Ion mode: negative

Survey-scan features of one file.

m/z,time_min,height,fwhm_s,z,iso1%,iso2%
1143.862,16.72,2.8e1,3,-,-,-
201.866,16.72,2.1e1,4,-,-,-
1139.843,16.72,1.6e1,5,-,-,-
1170.827,16.72,1.2e1,4,-,-,-
1323.965,16.72,1.2e1,7,-,-,-
1136.870,16.73,5.7e1,10,-,-,-
1108.892,16.73,4.3e1,5,-,-,-
1123.880,16.73,3.8e1,4,-,-,-
931.695,16.73,2.9e1,7,-,-,-
1021.766,16.73,2.9e1,3,-,-,-
1281.962,16.73,1.7e1,3,-,-,-
438.347,16.73,1.6e1,4,-,-,-
1022.746,16.73,1.4e1,6,-,-,-
1064.788,16.74,3.1e1,6,-,-,-
945.701,16.74,2.0e1,4,-,-,-
1059.790,16.74,1.9e1,5,-,-,-
906.707,16.74,1.4e1,4,-,-,-
997.817,16.74,6.5e1,5,-,-,-
904.708,16.74,5.9e1,4,-,-,-
1158.852,16.74,2.9e1,5,-,-,-
1165.862,16.74,1.8e1,5,-,-,-
485.294,16.75,3.4e1,8,-,-,-
627.439,16.75,3.1e1,4,-,-,-
1162.873,16.75,2.9e1,6,-,-,-
1196.882,16.75,2.6e1,5,-,-,-
707.473,16.75,2.5e1,7,-,-,-
1161.895,16.76,2.8e1,6,-,-,-
1078.811,16.76,2.1e1,5,-,-,-
614.449,16.76,2.0e1,4,-,-,-
1221.830,16.76,1.3e1,4,-,-,-
831.617,16.77,4.0e1,3,-,-,-
563.458,16.77,2.8e1,4,-,-,-
1011.797,16.77,2.7e1,6,-,-,-
424.335,16.77,2.5e1,4,-,-,-
700.504,16.77,2.4e1,5,-,-,-
919.714,16.77,2.2e1,5,-,-,-
1103.868,16.78,3.0e1,6,-,-,-
1155.857,16.78,2.8e1,4,-,-,-
1007.748,16.78,2.6e1,4,-,-,-
1175.865,16.78,2.6e1,4,-,-,-
915.665,16.79,6.2e1,5,-,-,-
1132.889,16.79,2.6e1,3,-,-,-
1146.859,16.79,2.2e1,8,-,-,-
1025.794,16.79,2.0e1,4,-,-,-
293.183,16.79,4.4e1,6,-,-,-
453.346,16.79,4.3e1,4,-,-,-
182.995,16.79,1.5e1,4,-,-,-
1242.879,16.79,1.4e1,4,-,-,-
1137.866,16.80,3.5e1,8,-,-,-
1157.850,16.80,3.1e1,9,-,-,-
874.682,16.80,3.1e1,4,-,-,-
964.796,16.81,2.7e1,3,-,-,-
1209.862,16.81,2.3e1,3,-,-,-
881.725,16.82,3.3e1,7,-,-,-
807.639,16.82,3.2e1,10,-,-,-
713.197,16.82,2.9e1,4,-,-,-
691.528,16.82,2.8e1,4,-,-,-
701.484,16.82,1.8e1,3,-,-,-
1108.871,16.83,6.1e1,6,-,-,-
967.812,16.83,5.8e1,3,-,-,-
1177.834,16.83,4.0e1,5,-,-,-
199.858,16.83,3.9e1,3,-,-,-
881.740,16.83,2.9e1,7,-,-,-
468.372,16.83,2.3e1,4,-,-,-
1027.798,16.83,2.0e1,4,-,-,-
184.867,16.83,1.3e1,5,-,-,-
1143.857,16.84,4.4e1,15,-,-,-
1354.004,16.84,2.4e1,5,-,-,-
886.691,16.84,1.6e1,4,-,-,-
759.614,16.85,4.4e1,6,-,-,-
846.624,16.85,4.2e1,5,-,-,-
1339.001,16.85,2.9e1,4,-,-,-
1198.907,16.85,2.9e1,6,-,-,-
833.629,16.85,2.4e1,2,-,-,-
1233.851,16.85,2.1e1,5,-,-,-
1169.842,16.85,1.6e1,5,-,-,-
1001.615,16.85,1.5e1,4,-,-,-
1033.773,16.85,5.9e1,9,-,-,-
1123.900,16.85,5.8e1,11,-,-,-
1063.809,16.85,5.4e1,10,-,-,-
117.931,16.85,5.4e1,5,-,-,-
1141.851,16.85,5.1e1,15,-,-,-
763.586,16.85,4.8e1,10,1,68,-
882.728,16.85,3.7e1,5,-,-,-
1163.864,16.85,3.6e1,6,-,-,-
1158.826,16.85,3.5e1,5,-,-,-
832.644,16.85,2.9e1,6,-,-,-
1115.863,16.85,2.7e1,12,-,-,-
1062.821,16.85,2.6e1,6,-,-,-
895.713,16.85,2.4e1,4,-,-,-
1267.899,16.85,2.4e1,5,-,-,-
943.680,16.85,2.2e1,5,-,-,-
1022.769,16.85,1.8e1,5,-,-,-
1100.853,16.85,1.7e1,6,-,-,-
670.527,16.86,6.2e1,7,-,-,-
1162.883,16.86,5.5e1,10,-,-,-
1011.814,16.86,4.8e1,10,1,55,-
627.452,16.86,4.7e1,8,1,46,-
1132.855,16.86,4.2e1,9,-,-,-
1129.853,16.86,3.7e1,4,-,-,-
